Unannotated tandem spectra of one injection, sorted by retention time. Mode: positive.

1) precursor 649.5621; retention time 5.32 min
206.1147:100.0
336.2505:90.6
337.2537:28.8
207.1176:13.6
259.8748:10.4
234.0237:8.3
69.9323:8.2
209.0458:8.2
205.0996:8.1
280.0493:7.6
407.2165:7.0
347.0891:6.9
354.1617:6.9
357.2093:6.9
361.2301:6.9
497.8022:6.9
633.2202:6.9
341.2220:6.7
284.1404:6.6
348.8375:6.6
157.1012:6.4
195.0316:6.4
295.1542:6.4
475.3411:6.4
556.2726:6.3
316.1590:6.1
337.3042:6.1
365.1973:6.1
413.1453:6.1
551.0608:6.1
234.1485:6.0
337.3993:6.0
162.0485:5.7
171.0287:5.7
187.0742:5.7
217.1976:5.7

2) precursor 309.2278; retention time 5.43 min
179.0677:100.0
191.1406:12.6
307.2159:6.5
268.9349:6.3
193.0853:6.1
210.1086:5.1
171.1586:5.0
149.1451:4.9
291.1164:4.9
233.2265:4.8
180.0680:4.7
268.1457:4.7
101.0057:4.6
125.1334:4.6
139.1097:4.6
181.0690:4.6
254.8685:4.6
257.0431:4.6
270.1013:4.6
147.0791:4.4
251.0640:4.4
274.1853:4.3
207.0907:4.2
267.3121:4.2
275.1913:4.1
291.1888:4.1
135.0740:4.0
233.0685:4.0
166.0629:3.9
285.0701:3.9
149.0576:3.8
165.1640:3.8
266.2427:3.8
268.2290:3.3

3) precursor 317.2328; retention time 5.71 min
315.2238:100.0
315.1549:31.8
234.1272:29.2
219.2024:26.7
257.1007:26.7
121.0993:26.2
251.0926:26.2
234.0906:25.6
121.0643:24.6
230.0766:24.1
106.0679:23.1
135.0811:23.1
143.0882:23.1
139.0394:22.0
247.1599:22.0
207.9279:21.0
223.1713:21.0
279.2339:21.0
220.2083:20.5
239.1600:20.5
225.2304:20.0
301.2172:20.0
216.1166:19.5
315.3571:19.5
275.0463:19.0
289.2148:19.0
276.9871:18.5
173.0909:17.9
222.1973:17.9

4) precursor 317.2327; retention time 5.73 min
315.2255:100.0
315.1850:32.6
279.2325:22.2
172.1131:17.8
145.0709:17.2
308.7612:15.4
125.0935:14.8
267.7942:14.8
125.1358:14.2
261.2213:14.2
302.2186:13.9
219.0669:13.6
315.1538:13.0
211.0619:12.7
187.1477:12.1
200.0466:12.1
156.0652:11.5
315.3386:11.2
185.1249:10.9
253.2542:10.9
151.1105:10.4
155.0055:10.4
177.1571:10.4
181.0990:10.4
233.1417:10.4
291.0895:10.4
315.1004:8.9

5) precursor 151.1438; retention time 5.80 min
135.1060:100.0
120.0810:51.6
134.0961:29.2
129.0280:23.4
103.0562:21.9
134.0676:21.9
109.0751:20.8
121.0840:20.3
134.1460:18.8

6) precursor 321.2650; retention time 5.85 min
301.2203:100.0
319.2220:86.3
277.2112:72.6
303.2228:68.5
223.1689:62.9
278.1209:57.3
171.1171:55.7
206.1239:55.7
302.2219:55.7
283.1549:47.6
137.1046:42.7
159.0829:42.7
151.1178:41.9
173.1267:41.9
277.0930:41.1
220.1373:38.7
266.0643:37.9
300.9121:37.9
186.1036:37.1
219.9986:36.3
265.1951:36.3
135.0834:35.5
167.1032:35.5
143.0862:34.7
155.1838:34.7
232.1065:34.7
129.0664:33.9
139.1145:33.9
200.1535:33.9
203.1377:33.9
266.1812:33.9
119.0820:33.1
169.1029:32.2
193.1517:32.2
229.1930:31.5
283.2037:30.6

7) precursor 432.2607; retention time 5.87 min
413.3039:100.0
396.2513:96.3
429.3056:64.5
430.2726:59.1
429.2339:56.3
129.8952:53.6
219.1080:51.8
188.1562:50.9
369.2164:50.9
239.1199:50.0
146.0624:48.2
349.2909:47.2
180.9302:46.3
415.2673:46.3
374.2697:45.4
430.3795:45.4
363.6773:44.5
226.9569:40.9
267.7647:40.9
199.1524:39.1
234.9286:38.2
366.2702:38.2
269.1309:37.3
170.9999:36.3
267.9959:36.3
342.1789:36.3
353.2819:36.3
284.8787:35.4
379.2993:35.4
111.1173:34.5
241.0502:34.5
317.1680:34.5
375.1943:34.5
408.1444:34.5
135.0371:33.6
158.9614:33.6

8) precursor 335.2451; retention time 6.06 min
177.1242:100.0
164.0796:47.4
317.2088:38.0
301.2155:15.2
294.2470:13.5
193.0829:13.2
227.1967:12.6
195.1314:12.0
205.0880:12.0
181.0800:11.2
333.2110:11.0
178.1284:10.9
179.0676:10.6
258.2857:9.7
302.1732:9.1
172.1285:8.9
318.2166:8.9
135.1018:8.4
136.0495:8.4
278.2236:8.4
133.1042:8.3
95.0100:8.1
127.0709:8.0
288.1427:8.0
301.8793:8.0
206.0880:7.8
276.2304:7.2
316.8383:7.2
194.0848:7.1
317.0757:7.1
154.1541:6.9
143.9726:6.8
151.0688:6.8
176.1253:6.8
189.1538:6.8
259.1948:6.8

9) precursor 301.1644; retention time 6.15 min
267.2144:100.0
110.1083:61.5
117.0708:50.8
169.1001:50.8
183.8946:50.0
141.0741:46.7
286.2943:45.1
176.1463:44.3
244.2958:44.3
258.2778:44.3
268.1292:43.5
197.1380:42.6
171.0622:40.2
159.1178:39.3
155.9307:38.5
299.1124:38.5
281.0421:36.9
225.0449:35.2
227.0556:35.2
285.2144:35.2
165.0232:34.4
241.1952:33.6
240.1949:32.8
173.9872:32.0
217.1239:32.0
245.2361:32.0
249.1220:32.0
149.0891:31.2
215.1782:31.2
105.0678:30.3
150.9171:30.3
155.1390:30.3
219.0960:30.3
288.1560:30.3
277.0661:29.5
283.1680:29.5

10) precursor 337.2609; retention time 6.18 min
205.0829:100.0
335.2188:33.3
149.0939:27.9
319.2216:14.0
206.0883:7.0
193.1226:5.2
194.1264:4.9
138.0881:4.4
151.0697:3.9
207.0849:3.8
116.0610:3.6
136.0912:3.4
141.0907:3.2
235.1340:3.1
259.2027:3.1
136.0518:3.1
290.2070:3.1
195.1369:3.0
302.2216:3.0
325.1672:3.0
236.1287:3.0
239.1074:3.0
154.1170:2.9
317.2168:2.8
139.0040:2.8
291.2045:2.8
221.0948:2.7
223.1268:2.7
93.0677:2.7
150.0999:2.7
141.1261:2.6
208.1745:2.6
210.0509:2.6
213.0815:2.5
119.0450:2.5
183.1156:2.5

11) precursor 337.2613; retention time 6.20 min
205.0826:100.0
149.0922:48.4
235.1302:38.2
335.2199:21.5
194.1271:18.1
206.0875:15.6
223.1305:12.6
319.2223:11.1
148.0838:9.4
317.2024:7.4
277.2145:6.7
249.1460:5.4
195.1300:5.2
236.1294:5.2
292.2310:5.0
151.0725:4.9
208.0913:4.8
320.2295:4.7
321.2341:4.4
177.1224:4.4
296.2644:4.2
217.1926:4.2
145.0683:3.9
250.1597:3.8
108.0217:3.7
147.0839:3.7
318.2091:3.7
298.0955:3.6
150.0997:3.5
105.0689:3.5
165.0872:3.5
169.0174:3.5
184.0513:3.3
206.1237:3.2
257.0430:3.2
126.1260:3.1

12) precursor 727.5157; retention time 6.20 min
413.2672:100.0
723.5327:77.7
512.2735:59.6
660.8521:58.5
227.0736:55.3
165.0974:52.1
301.1542:51.1
119.0841:50.0
136.9912:50.0
725.0507:50.0
563.2449:49.0
445.1136:47.9
711.4072:47.9
153.0565:46.8
301.1319:46.8
330.1926:45.8
502.0687:45.8
199.1045:44.7
725.4902:44.7
172.0632:43.6
265.1494:43.6
248.2089:42.5
414.2376:42.5
158.0127:41.5
341.2001:41.5
417.1833:41.5
432.0937:41.5
725.6832:41.5
283.1647:40.4
410.1407:40.4
235.0718:39.4
379.1982:39.4
387.1528:39.4
463.2470:39.4
611.2536:39.4
683.3925:39.4

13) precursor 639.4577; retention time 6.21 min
359.2139:100.0
301.1396:87.1
361.2361:45.7
341.2170:37.6
267.1591:31.7
301.2226:31.7
116.9955:31.2
358.2401:30.6
99.9603:29.6
245.1395:29.0
249.1503:29.0
367.1046:29.0
514.2347:29.0
375.1902:27.4
372.2202:26.9
186.0953:26.3
292.0984:26.3
553.2971:26.3
183.0725:25.8
235.0657:24.7
337.2286:24.7
179.0717:24.2
274.2215:23.7
297.2259:23.7
283.0475:23.1
302.1426:23.1
327.0504:23.1
407.1717:23.1
224.0896:22.6
333.2299:22.6
130.9998:21.5
331.2264:21.5
359.2767:21.5
360.2221:21.5
468.1996:21.5
214.1956:21.0

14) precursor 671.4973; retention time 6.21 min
359.2155:100.0
357.1987:33.0
360.2242:23.8
227.0641:20.0
339.1984:20.0
341.2057:17.9
257.1096:14.3
358.2076:14.3
353.1582:11.0
216.1070:10.7
368.2608:10.7
173.0525:10.3
357.1606:10.3
340.1990:10.1
392.2271:10.1
440.2356:10.1
441.2258:9.3
187.0680:9.1
377.2785:9.1
103.9834:9.0
543.1190:8.8
554.2788:8.8
588.2267:8.8
279.1105:8.6
347.0886:8.4
387.2311:8.4
142.0757:8.2
205.0793:8.2
245.1084:8.2
335.2200:8.2
194.0737:8.0
202.0554:8.0
247.1565:8.0
371.1996:8.0
373.1807:8.0
395.2612:8.0

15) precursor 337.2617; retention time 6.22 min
235.1306:100.0
149.0925:54.8
205.0828:38.4
236.1333:20.2
194.1267:19.3
335.2154:13.9
195.1304:13.5
319.2220:12.4
209.1172:11.7
296.2541:10.0
165.0874:9.7
211.1327:7.3
249.1461:6.9
150.0974:6.7
223.1302:6.7
239.0981:6.7
320.2290:6.4
234.1228:6.0
206.0861:5.8
177.1223:5.8
135.0416:4.9
278.2476:4.9
250.1490:4.6
291.2010:4.5
168.1465:4.4
197.1799:4.3
237.1427:4.2
135.1156:4.1
214.1344:4.0
275.1104:4.0
167.0773:3.9
263.1643:3.9
279.2244:3.9
260.2017:3.7
163.0809:3.6
166.1295:3.6

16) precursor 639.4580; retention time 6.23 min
359.2126:100.0
360.2190:74.3
331.2226:71.4
191.0717:67.5
301.1408:53.7
341.2034:45.7
363.2382:42.9
337.2411:38.9
329.1843:34.9
358.2702:32.0
219.0754:31.4
365.2385:29.2
297.2327:28.0
355.1543:28.0
361.2330:27.4
109.1020:26.9
362.2401:26.9
225.1464:25.7
253.0764:25.7
202.0950:25.1
201.1653:24.6
554.2937:24.6
245.1208:24.0
379.1981:24.0
591.0439:24.0
177.0985:23.4
521.2397:23.4
228.9577:22.9
257.1054:22.9
258.1129:22.9
271.1750:22.9
353.2030:22.9
493.5391:22.9
592.9807:22.9
181.1308:22.3
391.2751:22.3

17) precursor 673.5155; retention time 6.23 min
359.2174:100.0
257.1114:27.4
191.0676:19.0
360.2179:17.1
227.0666:16.6
358.2051:11.7
235.1438:9.0
411.1851:8.7
317.1571:8.2
367.1982:8.2
187.0400:8.1
339.1790:8.1
367.9667:7.9
245.1021:7.8
474.2926:7.8
258.1033:7.3
206.1151:7.2
379.1787:7.0
342.2166:6.9
193.0824:6.7
216.1075:6.7
269.0425:6.7
132.0150:6.6
360.1545:6.6
394.2608:6.6
239.0950:6.4
337.2361:6.4
396.1400:6.4
605.2411:6.4
555.3099:6.3
617.0829:6.3
661.4608:6.3
670.3233:6.3
329.1590:6.1
332.1554:6.1
530.3021:6.1

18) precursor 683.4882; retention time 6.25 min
647.3692:100.0
454.9414:90.0
242.0985:87.1
541.3717:80.0
278.0541:68.5
378.2531:68.5
293.0980:67.1
257.1003:64.3
390.0204:62.8
419.9518:62.8
143.0808:61.4
376.2586:61.4
109.0635:60.0
287.1469:60.0
377.2436:60.0
467.1967:60.0
147.0838:58.5
159.0776:58.5
180.9594:58.5
191.1035:58.5
257.1929:58.5
568.6465:58.5
681.1985:58.5
574.2935:57.1
335.0669:55.7
597.3259:55.7
375.1399:54.3
375.2094:54.3
379.2368:54.3
679.4078:54.3
335.2090:52.8
573.2543:52.8
259.1626:51.4
375.2440:51.4
406.2485:51.4
247.1345:50.0

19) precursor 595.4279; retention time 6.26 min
301.1384:100.0
317.1119:92.1
319.2278:84.3
509.2641:74.2
592.4235:68.5
317.2013:66.3
591.4213:61.8
320.2444:57.3
586.3071:57.3
305.1485:55.0
129.0391:52.8
175.1441:52.8
235.0565:52.8
467.9971:52.8
219.1107:51.7
275.1251:51.7
375.1862:51.7
487.6501:51.7
372.2239:50.6
189.1263:49.4
297.1057:47.2
590.4344:47.2
593.5042:47.2
170.1706:46.1
236.0644:46.1
302.1523:46.1
318.1253:45.0
574.3746:45.0
406.1442:43.8
433.2029:43.8
197.1240:42.7
251.0922:42.7
516.7603:41.6
155.0645:40.4
145.0635:39.3
318.1857:39.3

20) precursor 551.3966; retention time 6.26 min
187.1419:100.0
548.2650:96.7
267.1753:87.1
238.0465:85.5
466.2122:85.5
537.0002:82.2
391.0547:80.6
217.0974:72.6
418.1715:72.6
331.2166:70.9
386.0532:70.9
449.2122:70.9
480.9843:70.9
253.0701:69.3
289.1670:69.3
128.9464:67.7
205.9837:66.1
450.1069:64.5
469.2809:64.5
454.1963:62.9
480.2688:62.9
537.3000:62.9
258.9576:61.3
397.2815:61.3
436.1737:61.3
441.0709:61.3
549.2720:61.3
142.0591:59.7
161.0920:59.7
323.1176:58.0
440.4526:58.0
268.0576:56.4
283.1211:56.4
485.2886:56.4
548.3582:56.4
421.9034:53.2

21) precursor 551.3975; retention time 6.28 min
215.0879:100.0
236.1502:76.7
232.1458:72.6
261.1626:71.3
203.9922:67.1
491.2386:67.1
201.1174:64.4
175.1548:63.0
549.3353:63.0
155.0871:61.7
465.2445:61.7
510.0106:61.7
199.0928:60.3
359.2203:60.3
533.7727:58.9
413.2541:56.2
505.1236:56.2
409.0292:54.8
467.2530:54.8
521.9717:54.8
99.9842:53.4
132.9935:53.4
322.1742:53.4
373.0771:53.4
459.2177:53.4
176.9848:52.1
239.0921:52.1
429.2277:52.1
477.2776:52.1
509.7634:50.7
235.0780:49.3
203.1432:48.0
247.1253:48.0
269.1994:48.0
549.2165:41.1

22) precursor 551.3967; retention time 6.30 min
465.2411:100.0
247.1284:91.8
211.1455:90.2
139.0510:86.9
167.9919:83.6
147.0791:78.7
181.0961:78.7
151.0712:75.4
331.2241:75.4
540.8490:72.2
156.0750:70.5
533.7405:70.5
528.4846:68.9
332.2164:65.6
548.2748:65.6
465.8688:64.0
378.9465:62.3
519.0206:62.3
236.9889:60.7
264.9228:59.0
481.2644:59.0
136.9913:57.4
422.0796:57.4
524.1382:57.4
527.9907:57.4

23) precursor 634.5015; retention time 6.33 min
331.2236:100.0
319.2233:12.6
337.2376:7.8
168.1027:7.0
189.1209:6.7
449.1701:6.3
521.2851:6.3
331.2679:6.1
283.0575:5.9
282.7964:5.7
312.1690:5.6
197.0067:5.3
219.1254:5.2
292.2343:5.1
273.1580:4.9
419.2181:4.9
450.1998:4.9
323.1658:4.8
240.8924:4.7
393.1867:4.7
512.1743:4.7
147.0815:4.6
158.9595:4.6
337.2781:4.6
404.0214:4.6
271.1455:4.5
278.1404:4.5
328.2390:4.5
429.8585:4.5
617.4188:4.5
227.0676:4.3
320.2515:4.3
322.2418:4.3
471.7415:4.3
524.7759:4.3
217.0858:4.1

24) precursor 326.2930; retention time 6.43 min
183.1018:100.0
121.0645:24.1
245.0678:8.6
166.0910:8.4
135.1179:7.8
184.1023:7.8
309.1455:7.8
165.0901:7.5
242.1078:7.2
257.1132:6.9
127.1472:6.6
183.0674:6.6
173.1535:6.3
221.0475:6.3
185.1057:5.8
128.1522:5.5
205.0850:5.5
203.0552:5.4
307.1961:5.4

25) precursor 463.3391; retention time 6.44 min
331.2238:100.0
338.1852:60.7
395.1979:58.4
240.1209:56.2
353.2442:56.2
203.1403:53.9
422.1448:53.9
215.9876:51.7
376.1352:50.5
119.0819:49.5
188.0687:49.5
278.9011:47.2
319.1947:47.2
387.2468:47.2
235.1664:46.1
257.1515:46.1
182.1232:44.9
216.0930:44.9
284.1065:44.9
353.1956:44.9
415.2589:44.9
377.2012:43.8
315.2285:42.7
357.2050:42.7
456.1521:42.7
337.3330:41.6
416.1840:40.5
156.0725:39.3
428.1891:39.3
429.3224:39.3

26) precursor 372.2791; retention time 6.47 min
331.2230:100.0
370.2505:11.1
332.2253:10.8
370.2990:8.9
189.0497:8.3
331.1804:7.3
247.2378:7.1
227.1373:6.8
355.0605:6.5
315.2249:6.2
97.0862:6.1
251.2057:6.1
333.2349:6.1
365.1966:6.1
229.0752:5.6
316.1938:5.6
191.0580:5.5
258.1801:5.5
258.9288:5.5
263.0569:5.5
214.1373:5.3
370.3910:5.3
315.1885:5.2
331.2714:5.2

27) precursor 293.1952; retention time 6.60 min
160.1325:100.0
212.1095:28.5
248.8991:25.2
147.0863:23.4
142.1234:22.0
158.1153:21.0
189.9291:21.0
248.9650:20.1
140.1090:19.6
163.1114:18.7
181.0452:18.7
202.9957:17.8
113.0746:17.3
248.1806:17.3
250.1188:17.3
273.2139:17.3
291.1581:17.3
269.1437:16.8
149.0203:16.3

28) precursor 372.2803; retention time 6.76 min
227.1280:100.0
331.2224:89.5
255.0905:53.9
340.1675:40.0
139.8663:39.1
127.1493:38.3
293.2078:38.3
284.2604:36.5
369.2500:35.7
133.0989:34.8
166.0882:34.8
170.0873:33.0
224.0784:33.0
220.9377:32.2
205.1617:31.3
332.2219:30.4

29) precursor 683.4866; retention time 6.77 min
372.2493:100.0
373.2561:33.0
181.1306:15.3
497.2903:11.8
597.9528:10.7
379.2868:10.5
413.2722:10.3
328.2350:9.8
467.9277:9.8
187.1145:9.6
301.1427:9.6
435.1763:9.6
467.2349:9.6
623.2672:9.6
375.2475:9.4
387.2110:9.4
509.1320:9.4
640.3091:9.2
176.0220:8.7
346.2395:8.7
332.9316:8.5
372.8996:8.3
485.2574:8.3
382.3003:8.1
550.8444:8.1
374.2497:7.9
391.2629:7.9
442.7732:7.9
574.7795:7.9
651.3799:7.9
372.9880:7.6
529.3120:7.6
532.9307:7.6
533.9465:7.6
603.8996:7.6

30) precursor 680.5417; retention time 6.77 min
372.2509:100.0
373.2530:18.1
662.3556:8.9
331.2216:8.5
212.9128:8.3
288.9231:7.7
470.7948:7.5
474.9146:7.4
532.8296:7.4
195.0894:7.2
446.2767:7.2
181.9323:7.1
221.1211:6.9
247.0216:6.9
270.9715:6.9
632.8479:6.9
616.2767:6.8
373.0302:6.4
545.8347:6.4
613.3505:6.4
164.0785:6.3
329.1514:6.1
285.0158:5.8
638.8094:5.8
277.2116:5.7
287.1229:5.7
367.2413:5.7
538.1855:5.7
356.8548:5.5
492.1292:5.5
677.4124:5.3
375.2335:4.7
374.2612:3.9

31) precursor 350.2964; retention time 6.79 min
235.2064:100.0
151.1443:63.7
227.1272:44.5
137.1331:42.2
167.1516:41.5
95.0885:40.8
133.0851:40.8
160.1208:40.0
106.0778:39.3
217.1975:38.5
348.2308:38.5
111.1170:37.8
147.1150:37.8
150.0185:37.8
306.2476:37.8
308.1905:37.1
119.0860:36.3
207.2176:36.3
109.0602:35.6
161.1347:34.8
187.1116:34.8
309.1695:34.8
139.9816:34.1
193.0848:32.6
248.9081:32.6
267.0415:32.6
105.0717:31.8
133.0001:31.8
149.1350:31.8
234.9280:31.1
290.1420:31.1
165.1559:30.4
197.0846:30.4
236.2070:30.4
283.9182:30.4
343.1727:30.4

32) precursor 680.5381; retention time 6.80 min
372.2493:100.0
373.2553:22.2
331.2197:6.7
261.0945:6.1
343.2280:5.5
133.0874:5.3
293.2043:5.3
387.9984:5.3
432.2170:5.3
374.2470:5.1
177.1115:4.8
413.2653:4.8
217.0326:4.6
375.1664:4.6
375.2743:4.6
251.1138:4.5
359.2760:4.4
228.1601:4.3
678.4634:4.3
158.9770:4.2
339.1111:4.2
405.2617:4.1
638.3766:4.1
677.3166:4.1
205.9263:4.0
429.1938:4.0
270.9759:3.9
558.9965:3.9
220.9406:3.8
226.9533:3.7
493.8964:3.7
678.2984:3.7
466.3490:3.6
677.4471:3.1

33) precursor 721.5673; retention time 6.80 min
372.2507:100.0
373.2540:30.7
376.2522:24.3
375.2473:23.1
480.0675:13.1
157.1057:12.5
367.2373:11.7
673.0311:11.0
375.3822:10.4
221.0757:10.2
368.2601:10.0
477.2548:9.8
368.2219:9.4
189.0905:9.2
305.0889:9.2
490.2588:9.2
375.1818:9.0
321.1705:8.8
719.3643:8.8
610.8687:8.6
265.0679:8.4
513.2865:8.4
311.1953:8.0
328.0366:8.0
436.2437:8.0
253.1615:7.6
375.1548:7.6
421.3144:7.6
431.1750:7.6
465.0348:7.6
377.1502:7.4
561.8561:7.4
638.0197:7.4
229.7742:7.2
343.8809:7.2
343.9990:7.2

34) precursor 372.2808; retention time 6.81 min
227.1319:100.0
331.2263:94.2
121.0647:71.9
175.8505:53.4
191.0715:49.5
245.2483:49.5
336.3318:48.6
353.2325:47.6
348.4278:46.6
370.3331:43.7
255.2271:39.8
316.1635:38.8
370.4020:38.8
135.1108:37.9
281.1549:37.9
306.1641:36.9
370.2220:36.9
228.1392:35.0
347.0028:35.0
235.0898:34.0
316.2289:34.0
355.2289:34.0
353.2691:27.2

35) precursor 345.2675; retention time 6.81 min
343.2177:100.0
119.0849:96.7
131.0884:80.0
132.9291:75.0
207.0445:75.0
135.1177:70.0
229.9855:66.7
343.2877:66.7
286.3159:63.3
301.2187:63.3
343.1729:60.0
303.1768:58.3
325.0950:58.3

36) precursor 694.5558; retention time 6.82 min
372.2491:100.0
373.2511:44.9
389.2304:12.0
531.3193:8.3
188.9264:8.0
345.0889:7.5
388.2377:7.5
144.0918:7.1
442.2625:7.1
347.1956:6.3
374.2576:6.1
262.9049:6.0
369.2156:6.0
315.0797:5.8
354.2206:5.8
367.2337:5.8
620.7310:5.8
235.9724:5.7
335.2232:5.7
621.7827:5.5
518.1722:5.4
425.9020:5.3
226.9594:5.1
470.2251:5.1
608.9424:5.1
135.0229:5.0
345.2379:5.0
587.8254:5.0
342.2663:4.7
375.2516:3.7

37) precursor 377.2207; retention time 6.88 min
309.2033:100.0
375.2505:53.4
310.2096:19.0
375.1782:5.7
98.9896:4.5
219.0781:4.5
375.2977:4.4
329.1841:4.2
264.1197:4.1
196.0719:3.8
293.2011:3.7
311.2096:3.7
221.1627:3.7
262.1086:3.7
239.0918:3.6
155.0893:3.4
248.2305:3.4
321.0317:3.4
374.2244:3.4
373.2380:3.3
221.0870:3.2
237.1080:3.2
277.0328:3.2
327.2047:3.2
111.1129:3.1
309.7719:3.1
247.0686:3.0

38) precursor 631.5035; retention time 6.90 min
345.2400:100.0
346.2435:24.3
309.2045:12.2
310.2042:4.1

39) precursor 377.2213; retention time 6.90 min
309.2029:100.0
310.2052:29.1
375.2488:25.2
375.1974:4.6
327.2083:3.6
301.1428:3.0
175.9534:2.6
149.0243:2.6
241.1362:2.6
361.2896:2.5
374.2384:2.5
249.1532:2.4
237.0965:2.4
297.2393:2.3
375.1203:2.3
221.1449:2.3
311.2103:2.3
166.0831:2.2
140.9652:2.1
219.0781:2.1
113.1295:2.0
199.1623:2.0

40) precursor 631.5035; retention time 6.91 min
345.2397:100.0
346.2437:18.9
309.2026:13.4
347.2461:2.6

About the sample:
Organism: Cyanobacteria
Mass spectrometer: maXis
Preparation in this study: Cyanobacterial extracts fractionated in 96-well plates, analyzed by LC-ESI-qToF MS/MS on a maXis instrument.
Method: LC-ESI-qToF MS/MS, maXis
Project: Cyanobacteria
